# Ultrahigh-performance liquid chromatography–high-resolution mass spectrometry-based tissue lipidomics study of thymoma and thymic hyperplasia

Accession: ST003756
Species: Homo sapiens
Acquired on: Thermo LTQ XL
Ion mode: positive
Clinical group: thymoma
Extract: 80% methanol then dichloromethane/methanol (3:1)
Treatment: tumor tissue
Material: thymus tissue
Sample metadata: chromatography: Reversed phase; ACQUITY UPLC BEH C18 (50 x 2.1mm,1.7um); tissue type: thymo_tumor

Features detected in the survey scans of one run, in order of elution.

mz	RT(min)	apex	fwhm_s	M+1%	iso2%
196.752	1.80	1.5e4	5	-	-
641.593	1.82	1.7e5	7	31	6
591.581	1.82	9.3e4	14	-	-
105.042	1.82	3.7e4	8	-	-
578.416	1.82	3.4e4	7	28	-
552.400	1.82	3.3e4	7	26	-
381.286	1.82	2.0e4	7	-	-
196.749	1.82	1.7e4	15	-	-
620.601	1.83	1.7e4	9	-	-
310.304	1.85	2.5e4	10	-	-
102.127	1.87	1.4e5	6	-	-
618.591	1.87	3.5e4	7	55	19
571.427	1.87	2.1e4	9	52	-
391.328	1.88	2.9e4	7	16	-
549.414	1.90	2.9e4	7	45	-
562.385	1.91	5.9e4	8	24	-
102.127	1.93	1.6e5	5	-	-
592.585	1.93	1.7e4	9	-	-
355.367	1.93	1.6e4	14	-	-
527.401	1.95	2.1e4	7	58	-
336.325	1.95	1.7e4	6	-	-
490.424	1.96	1.1e5	9	20	3
510.353	1.98	3.7e4	8	21	-
681.594	2.00	6.4e4	6	28	6
690.598	2.00	1.5e4	6	47	-
763.563	2.01	4.6e4	6	40	10
747.589	2.01	4.2e4	6	41	12
381.296	2.01	2.7e4	6	-	-
742.633	2.03	2.4e4	8	38	-
376.340	2.03	2.0e4	7	22	-
505.387	2.03	1.6e4	9	57	-
632.453	2.05	2.5e4	9	28	-
992.742	2.05	1.8e4	9	51	-
398.307	2.05	1.6e4	8	-	-
948.717	2.10	2.1e4	7	54	17
300.271	2.10	1.9e4	7	-	-
162.112	2.11	2.9e4	47	-	-
355.331	2.15	5.5e4	8	16	-
904.689	2.17	2.5e4	8	51	14
460.267	2.18	1.9e4	51	27	-
